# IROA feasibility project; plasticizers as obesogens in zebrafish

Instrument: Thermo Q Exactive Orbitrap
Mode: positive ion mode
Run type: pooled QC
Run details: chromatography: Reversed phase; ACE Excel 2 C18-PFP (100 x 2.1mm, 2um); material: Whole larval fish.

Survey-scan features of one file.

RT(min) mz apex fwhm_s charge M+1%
1.13 125.986 2.1e6 3 - -
1.14 79.018 1.7e6 4 - -
1.14 90.526 5.7e6 4 - -
1.14 99.531 2.7e6 2 - -
1.16 205.118 2.5e6 2 1 9
1.16 110.012 1.5e6 5 1 2
1.16 132.025 1.5e6 4 - -
1.17 119.018 1.3e7 5 - -
1.17 148.096 7.8e6 2 1 7
1.17 155.028 6.3e6 4 2 10
1.17 118.050 3.5e6 2 1 6
1.17 140.032 1.6e6 2 1 3
1.17 130.526 4.3e6 5 1 1
1.19 91.039 1.9e6 4 - -
1.20 130.086 1.8e7 3 1 6
1.20 128.023 6.9e6 5 - -
1.20 174.991 2.0e6 7 1 5
1.21 280.139 1.6e6 2 1 13
1.21 156.077 1.6e6 2 1 7
1.21 115.028 4.5e6 6 1 1
1.22 103.521 3.1e6 6 1 1
1.23 146.117 2.1e7 3 1 8
1.23 144.102 3.8e6 3 1 8
1.26 130.086 2.1e7 3 1 6
1.27 148.042 7.5e6 4 1 5
1.27 162.076 1.4e6 3 1 6
1.28 115.050 4.3e6 3 - -
1.37 133.032 6.8e6 3 1 5
1.38 104.053 2.6e6 3 1 5
1.38 150.058 5.9e7 3 1 5
1.39 267.058 1.7e6 3 1 9
1.39 245.075 2.3e6 3 1 11
1.50 186.113 3.2e6 3 1 10
1.58 123.055 3.5e6 3 1 6
1.58 131.034 2.8e6 4 1 5
1.58 158.117 1.5e6 4 1 9
1.59 146.092 1.4e6 3 1 5
1.72 231.083 2.4e6 3 1 8
1.73 134.534 2.1e6 3 1 1
1.74 152.031 6.9e6 3 1 6
1.75 130.050 7.6e7 3 1 6
1.75 259.092 3.8e6 3 1 11
1.75 148.096 2.6e6 3 1 7
1.78 169.036 1.1e8 4 1 6
1.78 337.062 3.7e6 3 1 13
1.78 185.030 2.4e6 4 1 5
1.93 155.081 2.4e7 3 1 8
1.93 128.070 3.6e6 3 1 6
1.97 137.045 5.7e7 4 1 5
1.97 159.027 5.2e6 5 1 6
1.97 295.066 3.5e6 4 1 11
2.06 127.037 4.7e6 3 1 4
2.06 87.044 4.5e6 4 1 5
2.06 133.033 1.7e6 3 1 2
2.18 87.100 1.5e6 4 - -
2.18 132.102 3.1e8 4 1 7
2.18 86.096 2.7e7 4 1 0
2.18 154.083 4.9e6 4 1 7
2.22 146.081 1.4e6 4 1 7
2.23 101.023 3.1e6 3 - -
2.27 133.033 2.6e6 3 1 2
2.27 122.036 2.3e6 4 1 1
2.27 110.528 1.9e6 4 1 1
2.27 127.036 1.8e6 3 1 4
2.42 153.041 4.4e6 4 1 6
2.45 142.164 1.8e7 2 1 7
2.45 79.018 2.1e6 78 - -
2.45 141.158 2.0e6 2 - -
2.48 86.096 3.4e7 5 1 6
2.48 91.113 1.4e6 5 - -
2.48 132.102 4.7e8 5 1 6
2.48 138.121 2.1e7 5 1 1
2.48 154.083 7.5e6 4 1 7
2.49 133.099 1.6e6 5 - -
2.50 134.105 1.6e6 6 1 8
2.74 113.034 3.6e6 4 1 4
2.83 162.058 1.1e7 5 1 6
2.95 160.133 7.8e6 7 - -
3.33 88.023 2.1e6 59 - -
3.34 99.531 4.1e6 60 - -
3.36 79.018 2.5e6 60 - -
3.36 123.044 1.4e6 5 1 8
3.36 182.080 1.1e8 5 1 10
3.36 165.054 1.2e7 5 1 9
3.36 136.075 6.8e6 5 - -
3.36 125.986 3.0e6 89 - -
3.36 188.101 7.7e6 5 1 3
3.36 204.063 6.1e6 4 1 10
3.41 141.959 2.3e6 140 - -
3.55 110.546 4.1e6 8 - -
3.56 122.054 2.6e6 8 1 1
3.56 124.065 3.1e6 5 - -
3.56 101.541 2.0e6 8 - -
3.57 189.043 2.9e6 7 - -
3.57 105.091 3.2e7 5 1 6
3.57 87.081 2.6e7 5 1 6
3.57 127.073 1.9e7 6 - -
3.57 176.106 9.2e6 4 2 17
3.57 133.070 7.9e6 5 - -
3.57 293.126 4.7e6 4 1 12
3.57 209.174 3.8e6 4 1 11
3.57 205.016 1.6e6 7 1 8
3.60 113.049 1.7e6 9 - -
3.71 214.107 2.3e6 6 1 11
4.01 101.060 1.7e6 5 1 6
4.82 204.122 2.4e7 9 1 10
4.84 88.023 2.1e6 154 - -
4.89 100.076 2.0e6 11 1 7
4.92 153.066 3.6e6 8 - -
5.99 229.154 3.5e6 3 1 12
6.04 174.124 2.4e6 3 1 7
6.09 157.083 1.6e6 3 1 6
6.19 167.056 1.8e6 2 1 7
6.25 172.106 3.2e7 3 1 3
6.25 149.059 2.9e6 3 1 9
6.26 166.086 4.0e8 3 1 10
6.26 120.081 6.4e7 3 1 9
6.26 188.068 6.7e6 3 1 9
6.26 126.101 4.3e6 3 - -
6.26 131.049 2.1e6 3 1 10
6.26 103.054 1.7e6 3 1 10
6.26 83.060 3.6e6 6 1 6
6.31 176.074 3.2e6 3 1 7
6.32 152.070 1.7e6 2 1 8
6.38 167.056 1.5e6 2 1 6
6.48 157.083 2.8e6 4 - -
6.50 176.074 2.7e6 2 1 7
6.51 209.092 7.3e6 2 1 11
6.56 167.056 1.4e6 2 1 6
6.64 98.512 1.8e6 147 - -
6.65 217.104 1.7e6 2 1 8
6.72 218.138 9.8e6 2 1 11
6.81 115.075 1.5e6 2 1 6
6.83 141.054 3.9e6 2 1 7
6.83 113.060 2.3e6 2 1 5
6.83 128.528 1.8e6 2 1 1
6.84 159.065 4.5e6 2 1 8
6.84 181.047 3.9e6 2 1 8
6.84 176.092 3.5e6 2 1 8
6.84 140.036 1.4e6 2 - -
6.88 160.075 1.7e6 2 1 11
6.88 177.102 1.5e6 2 1 10
6.93 185.080 2.0e6 2 1 10
6.97 185.128 5.0e6 2 1 10
6.97 207.110 2.1e6 2 1 9
7.00 181.072 3.1e7 2 1 7
7.00 160.045 2.3e6 2 2 13
7.00 171.552 1.7e6 2 2 13
7.00 83.060 1.7e6 2 1 5
7.01 140.068 1.6e6 6 1 5
7.06 152.070 5.5e6 2 1 8
7.07 114.091 4.4e6 4 1 7
7.14 185.080 2.1e6 2 1 10
7.35 261.143 1.5e6 2 1 13
7.38 150.127 1.6e6 3 1 11
7.38 181.072 4.3e7 2 1 7
7.39 83.060 2.4e6 2 1 5
7.39 232.154 3.6e6 2 1 12
7.43 81.521 2.0e6 69 - -
7.45 172.133 5.4e6 2 1 10
7.45 199.096 1.7e6 2 1 10
7.48 173.081 7.4e6 2 1 9
7.48 232.154 3.2e6 2 1 12
7.48 213.073 1.8e6 2 1 9
7.49 209.128 1.7e6 2 1 11
7.51 187.097 9.5e6 2 1 10
7.51 205.106 5.7e6 2 1 10
7.51 169.086 5.6e6 2 1 9
7.51 227.089 5.2e6 2 1 9
7.51 142.544 2.9e6 2 1 1
7.51 151.075 2.5e6 2 1 12
7.51 151.549 2.1e6 2 2 11
7.51 123.080 1.7e6 2 1 7
7.54 197.128 2.4e6 2 1 10
7.56 202.107 9.9e6 2 1 10
7.56 207.062 6.5e6 2 1 10
7.56 185.081 3.8e6 2 1 10
7.57 230.138 4.5e6 3 1 12
7.57 223.036 1.8e6 3 1 10
7.60 173.081 4.3e6 2 1 9
7.65 207.109 2.0e6 2 - -
7.65 230.098 1.8e6 2 1 23
7.65 412.207 1.4e6 2 1 28
7.65 205.097 3.7e8 2 1 12
7.65 208.116 1.0e8 2 1 17
7.65 191.089 2.7e7 2 1 12
7.65 215.130 2.1e7 2 - -
7.65 227.079 7.0e6 2 1 11
7.65 159.091 2.6e6 2 1 10
7.65 420.224 2.6e6 2 1 15
7.65 409.187 2.3e6 1 1 31
7.65 146.060 1.9e6 2 1 19
7.65 400.207 1.9e6 2 1 11
7.65 130.064 1.8e6 2 1 10
7.66 216.133 2.3e8 2 1 0
7.66 188.070 1.1e8 2 1 11
7.66 199.108 5.4e7 2 1 0
7.66 83.060 6.0e6 4 1 5
7.66 198.104 5.0e6 2 - -
7.66 238.115 3.7e6 2 - -
7.66 389.171 3.1e6 2 1 22
7.66 118.086 2.4e6 3 - -
7.66 185.081 2.2e6 2 1 12
7.66 167.012 1.9e6 87 - -
7.66 202.107 2.0e6 3 1 12
7.67 111.039 2.8e6 5 - -
7.67 79.018 1.7e6 8 - -
7.68 207.062 3.1e6 2 1 11
7.68 99.531 7.1e6 18 - -
7.70 195.062 1.4e7 2 1 8
7.70 190.107 1.1e7 2 1 9
7.70 155.070 1.0e7 2 1 9
7.70 173.081 9.5e6 2 1 9
7.70 137.060 7.5e6 2 1 9
7.70 147.044 3.8e6 2 1 1
7.70 135.536 2.7e6 2 1 1
7.70 218.138 1.7e6 2 1 11
7.70 127.075 1.5e6 2 1 9
7.75 171.101 1.5e6 2 1 10
7.78 129.091 1.6e6 2 1 8
7.86 143.070 2.2e6 2 1 8
7.86 141.044 1.8e6 2 1 1
7.86 125.059 1.6e6 2 1 7
7.90 198.106 2.9e7 2 1 8
7.91 83.060 4.0e6 3 1 6
7.91 178.561 1.9e6 2 2 15
7.91 195.087 7.4e7 2 1 8
7.91 317.206 2.0e6 2 1 17
7.91 167.052 1.6e6 2 2 13
7.92 213.112 5.4e6 2 1 12
7.92 253.104 3.2e6 2 1 13
7.92 111.039 2.7e6 4 - -
7.93 180.065 1.7e7 2 1 10
7.93 105.034 5.4e6 2 1 9
7.95 265.118 7.9e6 2 1 14
7.99 187.096 1.1e7 2 1 11
7.99 247.144 9.3e6 2 1 16
7.99 227.089 5.0e6 2 1 10
7.99 160.133 3.4e6 2 1 8
7.99 205.106 2.6e6 2 1 10
7.99 151.549 1.6e6 2 2 11
8.09 205.106 1.5e6 2 1 11
8.09 227.089 1.5e6 2 1 10
8.10 187.096 3.0e7 2 1 10
8.10 232.154 3.5e6 2 1 14
8.10 142.544 3.3e6 2 1 2
8.10 111.039 2.4e6 3 - -
8.11 209.078 1.5e7 2 1 9
8.11 169.086 1.5e7 2 1 10
8.11 151.075 7.4e6 2 1 11
8.11 204.122 6.7e6 2 1 10
8.11 123.080 4.7e6 2 1 9
8.11 154.051 4.3e6 2 2 16
8.11 141.091 1.7e6 2 1 9
8.11 83.060 3.7e6 3 1 5
8.13 217.097 9.9e6 2 1 12
8.13 228.133 6.5e6 2 1 1
8.13 220.116 3.3e6 2 1 14
8.16 246.169 2.0e6 2 1 12
8.23 185.080 2.2e6 2 1 10
8.23 202.107 1.5e6 2 1 9
8.28 153.091 2.8e6 2 1 10
8.28 199.096 4.1e6 2 1 12
8.29 221.078 7.8e6 3 1 11
8.29 216.123 3.5e6 2 1 10
8.29 244.154 2.3e6 3 1 13
8.29 83.060 1.6e6 4 1 6
8.31 173.117 3.7e6 2 1 10
8.31 155.106 1.5e6 2 1 10
8.31 137.096 1.5e6 2 1 10
8.31 195.099 2.0e6 2 1 9
8.38 90.526 1.5e7 203 - -
8.39 193.083 2.2e6 2 1 11
8.39 171.101 2.0e6 2 1 9
8.39 188.128 1.8e6 2 1 9
8.42 123.080 1.8e7 2 1 8
8.42 141.091 1.5e7 2 1 9
8.42 151.075 1.2e7 2 1 10
8.42 154.051 8.5e6 3 2 14
8.42 142.544 4.6e6 3 1 2
8.42 105.070 2.1e6 2 1 10
8.42 151.549 1.5e6 2 - -
8.43 187.097 8.0e7 2 1 10
8.43 204.122 4.5e7 2 1 10
8.43 169.086 3.5e7 2 1 10
8.43 209.078 3.2e7 3 1 9
8.43 83.060 5.1e6 3 1 6
8.43 206.070 4.1e6 2 2 19
8.43 232.154 3.6e6 3 1 13
8.44 111.039 2.9e6 4 - -
8.48 202.144 1.6e6 2 1 11
8.51 256.079 2.1e6 2 1 10
8.51 134.045 2.3e7 2 1 5
8.51 178.035 3.5e6 2 1 6
8.51 138.013 2.6e6 2 - -
8.51 149.521 2.4e6 2 1 2
8.52 143.106 4.6e6 2 1 9
8.52 125.096 3.6e6 2 1 9
8.53 83.060 2.3e6 3 1 6
8.53 241.104 5.2e6 2 1 12
8.53 201.112 8.9e6 2 1 11
8.53 219.122 3.2e6 2 1 11
8.57 157.086 1.2e7 2 1 9
8.57 148.052 6.0e6 2 1 1
8.57 175.096 5.3e6 2 1 9
8.57 194.070 1.5e6 2 2 16
8.57 136.544 2.8e6 2 1 1
8.63 201.112 4.5e6 2 1 11
8.63 219.122 1.5e6 2 1 10
8.68 171.101 4.3e6 2 1 10
8.68 193.083 3.2e6 2 1 10
8.68 188.128 2.1e6 2 1 11
8.72 167.083 5.1e6 2 1 7
8.77 219.122 2.8e7 2 1 11
8.77 201.112 2.7e7 2 1 11
8.77 241.103 2.0e7 2 1 12
8.77 105.091 8.1e6 2 1 6
8.77 115.039 7.3e6 2 1 5
8.77 170.065 6.3e6 2 2 16
8.77 83.060 4.6e6 3 1 5
8.77 238.096 4.1e6 2 2 20
8.77 111.039 2.9e6 4 - -
8.77 133.049 2.6e6 2 1 6
8.77 87.081 2.2e6 2 1 6
8.77 236.149 2.0e6 2 1 11
8.78 158.557 6.6e6 2 2 12
8.78 149.551 2.5e6 3 1 2
8.79 163.133 9.5e6 3 1 9
8.80 185.115 5.7e6 3 1 8
8.85 239.090 2.7e6 2 1 14
8.96 81.521 2.9e6 83 - -
8.96 110.020 1.5e6 94 - -
8.98 256.110 1.5e6 2 1 13
9.03 187.097 5.0e6 2 1 11
9.03 273.169 3.6e6 2 1 16
9.03 169.086 2.7e6 2 1 11
9.03 185.580 2.4e6 2 2 18
9.03 313.162 1.7e6 2 1 14
9.03 151.075 1.6e6 2 1 9
9.03 83.061 2.0e6 3 - -
9.03 235.094 1.7e6 2 1 12
9.04 157.122 1.9e6 2 1 11
9.09 81.521 2.9e6 9 - -
9.11 157.122 1.7e6 2 1 10
9.12 215.127 4.6e6 2 1 11
9.12 233.137 1.9e6 2 1 12
9.12 255.119 1.4e6 2 1 13
9.14 201.112 1.1e7 2 1 10
9.14 223.093 4.0e6 2 1 11
9.14 218.138 1.9e6 2 1 11
9.14 183.102 1.7e6 2 1 12
9.14 161.059 1.6e6 2 2 15
9.16 102.034 1.5e7 47 - -
9.19 111.039 3.6e6 3 - -
9.19 233.137 5.3e7 2 1 12
9.19 215.127 4.3e7 2 1 12
9.19 255.119 3.0e7 2 1 12
9.19 250.164 6.8e6 2 1 12
9.19 165.565 5.8e6 2 2 16
9.19 177.073 5.6e6 2 2 16
9.19 129.055 5.4e6 2 1 6
9.19 252.112 3.5e6 2 2 23
9.19 156.559 3.2e6 2 2 14
9.19 147.065 3.1e6 2 1 7
9.19 111.044 2.9e6 2 1 7
9.19 101.060 1.4e6 2 1 8
9.21 230.098 2.3e6 1 2 20
9.22 140.068 2.4e6 4 - -
9.23 206.138 1.8e6 2 1 11
9.23 153.091 7.2e6 2 1 11
9.23 83.060 6.4e6 6 1 6
9.23 603.268 3.4e6 2 1 25
9.23 415.163 2.6e6 3 1 21
9.23 238.141 1.9e6 2 1 12
9.23 216.159 1.9e6 2 1 13
9.24 171.101 2.0e8 2 1 10
9.24 189.112 7.6e7 2 1 10
9.24 125.096 4.6e7 2 1 9
9.24 143.106 1.1e7 2 1 8
9.24 97.101 5.0e6 2 1 9
9.24 421.181 3.8e6 2 1 22
9.24 107.085 3.5e6 2 1 9
9.24 135.080 3.2e6 2 1 9
9.24 233.075 2.8e6 2 1 11
9.24 208.587 2.1e6 3 - -
9.24 211.094 8.9e6 2 1 11
9.24 164.065 1.5e6 3 2 17
9.24 302.137 1.5e6 3 2 31
9.25 208.085 1.0e7 3 1 4
9.25 152.557 1.6e6 3 2 12
9.25 206.081 1.6e6 2 1 11
9.26 155.059 1.1e7 4 2 15
9.26 143.551 3.7e6 4 - -
9.27 157.122 4.7e6 2 1 11
9.27 139.111 2.9e6 2 1 11
9.30 109.101 3.2e6 2 1 9
9.30 173.117 2.9e6 2 1 10
9.30 155.107 2.1e6 2 1 9
9.30 195.099 1.7e6 2 1 9
9.33 125.986 1.4e6 89 - -
